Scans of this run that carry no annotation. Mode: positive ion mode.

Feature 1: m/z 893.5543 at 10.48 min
data = [(538.229, 2.8), (539.241, 100.0), (540.245, 31.2), (541.235, 4.0), (551.230, 3.5), (583.235, 4.0), (611.249, 7.5), (612.257, 6.5), (613.262, 4.0), (614.254, 2.9), (615.258, 20.8), (616.261, 10.2), (890.559, 4.0), (893.561, 23.2)]

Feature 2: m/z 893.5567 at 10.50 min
data = [(539.241, 100.0), (540.245, 35.6), (541.246, 9.4), (552.236, 2.4), (583.229, 3.9), (584.236, 2.1), (611.245, 2.7), (612.255, 2.4), (614.249, 2.3), (615.257, 30.8), (616.258, 8.6), (617.264, 3.0), (890.543, 3.1), (893.554, 25.2)]

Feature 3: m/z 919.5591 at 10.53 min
data = [(477.265, 32.3), (535.236, 25.3), (535.268, 28.1), (536.242, 28.4), (563.267, 42.9), (564.267, 20.3), (578.292, 71.8), (579.294, 28.6), (591.257, 28.0), (622.280, 54.8), (901.546, 32.9), (902.540, 24.4), (917.566, 19.8), (919.559, 100.0)]

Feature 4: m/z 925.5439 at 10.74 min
data = [(540.240, 13.8), (542.231, 63.3), (543.232, 26.7), (551.247, 21.2), (555.234, 15.6), (569.250, 14.5), (570.259, 15.7), (597.248, 28.1), (627.257, 52.3), (628.262, 52.2), (629.267, 25.1), (907.534, 21.2), (908.539, 19.4), (925.539, 100.0)]

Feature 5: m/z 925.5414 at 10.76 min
data = [(527.204, 27.7), (528.211, 14.1), (539.240, 20.7), (540.250, 15.7), (541.224, 19.1), (542.227, 58.6), (543.234, 28.3), (597.245, 31.4), (627.255, 47.7), (628.262, 68.0), (629.266, 19.2), (907.546, 27.1), (908.545, 17.7), (925.547, 100.0)]

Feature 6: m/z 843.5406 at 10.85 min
data = [(111.117, 6.4), (326.109, 5.2), (407.115, 4.9), (477.260, 4.7), (503.244, 70.9), (504.248, 38.9), (505.244, 8.8), (516.307, 4.5), (521.248, 9.5), (548.691, 5.5), (565.243, 100.0), (566.246, 40.0), (567.247, 5.7), (843.533, 15.2)]

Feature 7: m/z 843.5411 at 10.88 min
data = [(184.073, 2.9), (211.098, 2.3), (275.284, 2.4), (492.216, 3.7), (503.244, 66.6), (504.246, 15.6), (505.240, 4.3), (521.256, 8.7), (522.255, 2.5), (565.245, 100.0), (566.250, 21.2), (567.252, 5.2)]

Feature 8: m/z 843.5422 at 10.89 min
data = [(139.036, 2.7), (181.090, 2.6), (477.256, 2.8), (503.246, 75.4), (504.249, 17.6), (505.244, 4.5), (521.253, 11.2), (522.257, 3.5), (523.264, 5.2), (564.241, 3.8), (565.243, 100.0), (566.247, 40.8), (567.276, 3.8), (843.542, 7.1)]

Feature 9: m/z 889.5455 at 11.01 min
data = [(118.961, 7.1), (533.212, 17.0), (561.220, 10.6), (591.302, 5.6), (592.297, 5.6), (593.238, 100.0), (594.246, 33.2), (595.238, 5.5), (608.255, 6.7), (610.233, 8.4), (611.249, 29.4), (612.254, 18.5), (886.541, 6.4), (887.582, 11.2)]

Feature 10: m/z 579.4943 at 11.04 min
data = [(95.088, 9.3), (110.977, 7.4), (113.059, 6.0), (133.984, 5.6), (144.997, 7.4), (157.105, 5.4), (217.118, 6.1), (281.262, 6.3), (282.279, 20.3), (347.187, 9.0), (402.311, 6.6), (576.323, 5.7), (579.501, 100.0)]

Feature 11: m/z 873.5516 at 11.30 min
data = [(112.126, 2.2), (503.245, 3.4), (504.250, 3.6), (521.243, 2.9), (535.234, 77.6), (536.243, 19.1), (537.244, 7.5), (593.273, 5.7), (594.251, 34.3), (595.252, 100.0), (596.258, 45.8), (597.258, 10.5), (871.574, 3.6), (873.552, 54.5)]

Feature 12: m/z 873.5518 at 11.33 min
data = [(293.180, 2.6), (503.235, 2.8), (535.234, 49.3), (536.232, 20.0), (537.237, 4.9), (566.257, 3.4), (592.269, 2.3), (593.275, 5.7), (594.251, 29.2), (595.256, 100.0), (596.256, 25.1), (597.265, 10.8), (873.554, 47.1)]

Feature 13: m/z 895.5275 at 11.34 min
data = [(439.229, 2.6), (539.240, 3.8), (541.220, 100.0), (542.223, 34.0), (543.212, 5.2), (557.210, 4.1), (558.210, 3.0), (563.221, 3.2), (572.224, 2.6), (617.229, 26.3), (618.241, 7.1), (623.254, 3.5), (891.580, 3.2), (895.528, 9.2)]

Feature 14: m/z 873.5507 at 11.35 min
data = [(355.076, 5.3), (535.233, 55.1), (536.231, 13.6), (537.249, 5.2), (563.265, 4.7), (592.283, 4.3), (593.209, 4.7), (593.270, 6.5), (594.248, 16.3), (595.250, 100.0), (596.261, 19.3), (597.283, 4.9), (871.590, 4.3), (873.551, 47.8)]

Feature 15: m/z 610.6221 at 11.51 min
data = [(133.978, 3.7), (135.974, 3.4), (281.292, 20.6), (282.282, 97.8), (283.282, 18.0), (299.306, 36.9), (300.311, 5.7), (309.325, 21.1), (310.311, 100.0), (311.313, 14.9), (327.335, 22.9), (328.339, 4.9), (565.567, 11.5), (566.568, 7.6)]

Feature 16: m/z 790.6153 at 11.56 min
data = [(137.065, 5.6), (146.015, 4.5), (157.101, 6.8), (176.019, 4.9), (368.199, 4.9), (390.030, 4.4), (398.287, 6.5), (420.265, 10.8), (421.168, 5.5), (421.279, 9.5), (722.542, 4.4), (722.627, 100.0), (723.630, 54.2), (724.637, 12.4)]

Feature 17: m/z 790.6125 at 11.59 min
data = [(101.068, 8.9), (120.990, 4.3), (243.166, 5.4), (309.289, 4.6), (364.281, 4.0), (420.272, 33.5), (421.275, 5.6), (490.356, 4.9), (722.629, 100.0), (723.629, 64.3), (724.618, 12.5)]

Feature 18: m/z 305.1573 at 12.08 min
data = [(175.110, 3.7), (180.075, 3.1), (183.102, 3.7), (187.148, 5.2), (196.006, 3.2), (212.240, 5.5), (225.878, 4.1), (303.134, 4.0), (303.176, 5.7), (305.159, 100.0)]

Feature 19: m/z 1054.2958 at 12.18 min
data = [(167.055, 28.8), (225.042, 29.3), (239.094, 82.2), (240.094, 20.1), (299.062, 79.3), (300.064, 16.5), (301.061, 12.3), (355.071, 100.0), (356.073, 25.9), (359.029, 36.9), (373.084, 14.9), (415.038, 21.5), (429.088, 32.3), (430.088, 15.5)]

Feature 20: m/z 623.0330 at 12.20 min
data = [(248.982, 7.4), (289.945, 8.1), (331.956, 8.0), (351.960, 11.9), (393.971, 28.2), (413.975, 9.8), (415.971, 13.3), (455.988, 19.1), (475.991, 26.3), (477.989, 44.1), (540.006, 100.0), (541.018, 11.0), (558.017, 36.7), (623.033, 91.7)]

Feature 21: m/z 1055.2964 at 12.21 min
data = [(167.054, 21.3), (225.042, 42.7), (239.095, 83.5), (240.097, 21.6), (299.063, 100.0), (300.062, 30.4), (355.069, 92.2), (356.071, 34.8), (357.068, 20.3), (359.029, 30.2), (415.034, 17.7), (429.092, 35.2), (430.090, 17.9), (503.103, 20.0)]

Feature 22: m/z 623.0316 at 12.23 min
data = [(226.949, 12.0), (329.962, 10.4), (331.955, 10.4), (351.959, 10.5), (393.970, 20.7), (413.977, 10.0), (415.972, 11.5), (455.990, 26.0), (475.990, 16.9), (477.991, 37.6), (540.005, 100.0), (541.021, 8.7), (558.016, 30.8), (623.031, 73.7)]

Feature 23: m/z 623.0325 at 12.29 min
data = [(290.921, 7.8), (331.954, 13.0), (351.961, 9.0), (393.970, 30.2), (413.977, 21.7), (415.975, 14.3), (455.986, 19.0), (457.980, 9.1), (475.994, 32.9), (477.989, 41.6), (540.005, 100.0), (541.006, 13.3), (558.017, 34.6), (623.030, 91.6)]

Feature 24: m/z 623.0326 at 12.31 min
data = [(287.947, 7.5), (289.943, 9.9), (331.951, 11.6), (351.960, 12.8), (393.969, 29.4), (413.972, 15.1), (415.973, 13.3), (455.984, 20.3), (475.994, 19.1), (477.988, 37.7), (540.006, 100.0), (541.006, 15.5), (558.016, 37.1), (623.032, 79.7)]

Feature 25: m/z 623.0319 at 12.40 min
data = [(289.943, 6.0), (331.955, 11.5), (351.960, 7.9), (353.954, 6.1), (393.969, 23.1), (413.975, 11.6), (415.969, 13.5), (455.987, 18.4), (475.993, 21.1), (477.990, 40.0), (540.007, 93.8), (541.010, 11.9), (558.017, 27.6), (623.032, 100.0)]

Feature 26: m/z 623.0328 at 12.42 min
data = [(289.943, 7.3), (331.954, 13.3), (351.959, 8.7), (393.970, 19.6), (413.977, 15.4), (415.974, 11.8), (455.990, 18.5), (457.982, 6.7), (475.994, 26.9), (477.990, 43.6), (540.006, 98.3), (541.009, 13.8), (558.019, 32.8), (623.032, 100.0)]

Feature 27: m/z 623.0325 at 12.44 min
data = [(289.944, 7.0), (331.954, 8.0), (351.959, 10.0), (393.970, 22.7), (413.977, 16.9), (415.973, 17.3), (455.986, 23.5), (457.983, 7.6), (475.993, 22.9), (477.990, 42.4), (540.006, 100.0), (541.010, 13.1), (558.016, 34.7), (623.031, 88.0)]

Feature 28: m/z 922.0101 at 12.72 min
data = [(282.887, 5.6), (378.831, 5.9), (501.735, 7.4), (622.030, 12.9), (667.145, 6.9), (674.377, 8.2), (696.002, 5.7), (705.971, 15.6), (732.451, 5.6), (767.390, 5.3), (768.150, 5.7), (774.752, 5.5), (906.533, 6.4), (922.012, 100.0)]

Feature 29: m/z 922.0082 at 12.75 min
data = [(286.876, 9.6), (301.137, 6.6), (451.964, 5.6), (563.679, 5.8), (571.736, 5.6), (622.046, 17.1), (623.013, 5.4), (692.638, 6.8), (693.715, 6.6), (705.994, 12.1), (714.801, 7.6), (717.029, 5.8), (767.186, 7.2), (922.012, 100.0)]

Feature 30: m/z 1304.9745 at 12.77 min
data = [(318.959, 5.6), (622.027, 26.9), (683.962, 16.4), (685.888, 5.6), (701.958, 100.0), (702.906, 7.3), (702.979, 11.0), (703.949, 50.6), (704.959, 11.7), (711.945, 9.9), (910.633, 9.5), (920.009, 5.6), (954.707, 6.5), (1304.963, 19.0)]

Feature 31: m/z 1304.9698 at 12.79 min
data = [(487.175, 8.2), (622.021, 20.4), (623.028, 13.5), (647.320, 7.3), (683.951, 16.7), (701.957, 100.0), (702.963, 13.5), (702.989, 14.3), (703.957, 37.6), (704.965, 8.3), (711.932, 6.1), (713.952, 9.4), (1103.514, 6.6), (1304.961, 25.3)]

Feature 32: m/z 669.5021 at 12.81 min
data = [(204.980, 2.1), (289.059, 2.2), (455.746, 2.2), (455.983, 4.1), (477.988, 7.3), (540.004, 14.9), (541.020, 3.6), (558.014, 3.1), (582.017, 2.2), (602.017, 2.4), (622.029, 100.0), (623.030, 19.5), (624.031, 5.8), (647.984, 2.3)]

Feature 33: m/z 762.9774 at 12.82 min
data = [(359.022, 9.4), (393.971, 10.2), (437.990, 9.6), (520.005, 14.3), (540.018, 17.9), (564.027, 14.2), (602.019, 27.0), (622.034, 12.7), (675.960, 18.9), (677.967, 43.9), (678.968, 13.3), (695.972, 100.0), (721.965, 41.7), (739.970, 33.9)]

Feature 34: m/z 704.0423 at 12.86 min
data = [(105.035, 8.6), (139.974, 6.9), (221.048, 9.3), (228.946, 7.0), (235.102, 8.1), (508.365, 6.7), (513.957, 10.7), (520.011, 7.0), (603.367, 6.5), (622.036, 27.2), (623.026, 8.3), (644.011, 100.0), (645.008, 17.4), (695.960, 6.5)]

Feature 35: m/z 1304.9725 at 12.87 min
data = [(266.906, 6.3), (622.025, 18.2), (683.951, 22.0), (685.927, 6.5), (701.963, 100.0), (702.967, 18.3), (703.969, 38.7), (704.981, 6.8), (711.958, 7.7), (895.509, 5.3), (910.611, 6.2), (1040.139, 5.4), (1041.153, 5.3), (1054.129, 5.7)]

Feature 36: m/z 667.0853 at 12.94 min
data = [(393.963, 2.2), (413.978, 2.3), (457.986, 2.0), (477.994, 7.5), (540.004, 12.3), (541.009, 2.5), (558.012, 3.4), (582.009, 2.7), (602.027, 2.7), (622.029, 100.0), (623.032, 10.6)]

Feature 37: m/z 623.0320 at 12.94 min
data = [(289.943, 7.9), (331.953, 13.1), (351.960, 9.7), (393.971, 24.5), (413.976, 14.8), (415.972, 14.8), (455.987, 22.1), (457.985, 6.8), (475.993, 22.9), (477.989, 39.4), (540.005, 100.0), (541.008, 12.6), (558.016, 35.0), (623.031, 89.5)]

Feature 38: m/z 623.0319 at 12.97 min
data = [(287.945, 6.0), (289.944, 7.1), (331.953, 13.3), (351.960, 7.8), (393.970, 23.3), (413.978, 15.9), (415.972, 14.1), (455.986, 21.5), (475.994, 22.1), (477.989, 36.2), (540.006, 100.0), (541.009, 12.4), (558.017, 36.0), (623.033, 95.8)]

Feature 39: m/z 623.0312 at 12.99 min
data = [(289.943, 7.3), (290.929, 5.4), (331.954, 11.1), (351.960, 9.8), (393.971, 22.1), (413.977, 15.8), (415.972, 15.3), (455.988, 21.1), (475.994, 22.2), (477.990, 40.0), (540.007, 100.0), (541.008, 10.9), (558.017, 33.8), (623.032, 89.9)]

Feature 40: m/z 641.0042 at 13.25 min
data = [(223.959, 19.2), (239.126, 30.5), (241.153, 34.7), (335.168, 21.3), (399.857, 23.8), (422.004, 21.6), (434.802, 20.2), (518.011, 19.9), (536.043, 21.3), (602.023, 100.0)]

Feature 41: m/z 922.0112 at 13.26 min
data = [(256.965, 3.1), (301.096, 4.0), (518.854, 2.6), (622.031, 10.9), (623.005, 2.6), (753.914, 3.1), (790.009, 3.0), (922.005, 100.0)]

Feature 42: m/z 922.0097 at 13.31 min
data = [(183.970, 4.2), (215.043, 3.5), (280.951, 3.8), (461.756, 3.2), (476.828, 4.9), (585.010, 4.4), (622.032, 11.9), (711.940, 5.8), (712.951, 3.4), (735.019, 5.1), (741.642, 3.2), (757.957, 3.1), (781.883, 3.3), (922.007, 100.0)]

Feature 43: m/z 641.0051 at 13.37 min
data = [(361.175, 23.3), (394.934, 21.1), (504.174, 20.4), (513.874, 23.3), (538.009, 21.5), (546.035, 19.4), (546.831, 21.5), (602.028, 100.0), (603.023, 45.9), (622.043, 26.5)]

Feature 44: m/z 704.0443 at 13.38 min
data = [(205.085, 5.8), (259.008, 7.8), (344.812, 5.5), (348.818, 6.7), (367.875, 6.0), (602.023, 30.8), (614.056, 8.1), (623.024, 5.8), (644.014, 100.0), (645.018, 16.3), (658.016, 5.7)]

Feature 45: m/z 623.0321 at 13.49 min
data = [(289.945, 7.6), (331.954, 13.4), (351.961, 9.8), (393.971, 24.3), (413.977, 15.7), (415.973, 13.6), (455.988, 20.2), (457.984, 7.3), (475.994, 23.3), (477.991, 39.1), (540.007, 100.0), (541.011, 11.5), (558.018, 31.9), (623.033, 91.2)]

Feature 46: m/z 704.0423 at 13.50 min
data = [(181.054, 6.2), (250.042, 6.2), (281.060, 7.0), (291.947, 7.2), (359.024, 5.2), (477.126, 5.8), (540.673, 5.5), (602.022, 19.3), (622.036, 7.9), (644.018, 100.0), (645.017, 6.1)]

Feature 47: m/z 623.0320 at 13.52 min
data = [(289.942, 6.5), (331.954, 12.1), (351.961, 10.1), (393.971, 22.2), (413.979, 16.1), (415.974, 15.8), (455.987, 20.7), (475.994, 22.6), (477.989, 42.3), (478.986, 6.5), (540.006, 100.0), (541.010, 12.2), (558.017, 37.5), (623.032, 94.9)]

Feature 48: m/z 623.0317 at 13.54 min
data = [(289.945, 6.4), (331.954, 12.6), (351.961, 8.7), (393.970, 22.4), (413.977, 13.5), (415.973, 12.4), (455.988, 20.9), (457.984, 6.0), (475.994, 23.4), (477.989, 39.0), (540.006, 100.0), (541.008, 11.7), (558.016, 34.2), (623.032, 84.7)]

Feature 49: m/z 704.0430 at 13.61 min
data = [(151.069, 6.2), (225.047, 6.9), (227.069, 8.8), (402.890, 5.3), (409.963, 6.4), (410.916, 5.1), (454.949, 7.5), (467.490, 6.1), (473.005, 5.3), (526.979, 6.9), (602.023, 15.7), (644.005, 100.0), (644.087, 6.2), (645.016, 30.4)]

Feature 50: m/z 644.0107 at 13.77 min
data = [(161.013, 5.7), (184.180, 5.4), (367.132, 5.6), (443.062, 4.1), (491.271, 5.7), (581.999, 4.1), (602.025, 12.6), (644.013, 100.0)]

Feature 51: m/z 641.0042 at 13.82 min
data = [(302.891, 20.5), (329.017, 34.1), (381.822, 20.5), (582.021, 23.6), (602.022, 100.0), (603.027, 51.6)]

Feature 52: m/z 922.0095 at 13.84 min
data = [(180.055, 5.4), (299.168, 6.5), (395.087, 5.0), (445.130, 4.5), (570.772, 5.1), (622.035, 13.2), (644.031, 7.3), (678.382, 4.5), (716.655, 4.6), (734.819, 4.6), (789.988, 6.5), (804.014, 5.1), (895.689, 5.4), (922.009, 100.0)]

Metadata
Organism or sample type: Atta texana
Instrument: maXis
This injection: material: fungus garden; extract: dichloromethane-methanol (2:1); setting: fungus garden layer B; method: C18 reversed phase LC, maXis Q-TOF, ESI positive
Title: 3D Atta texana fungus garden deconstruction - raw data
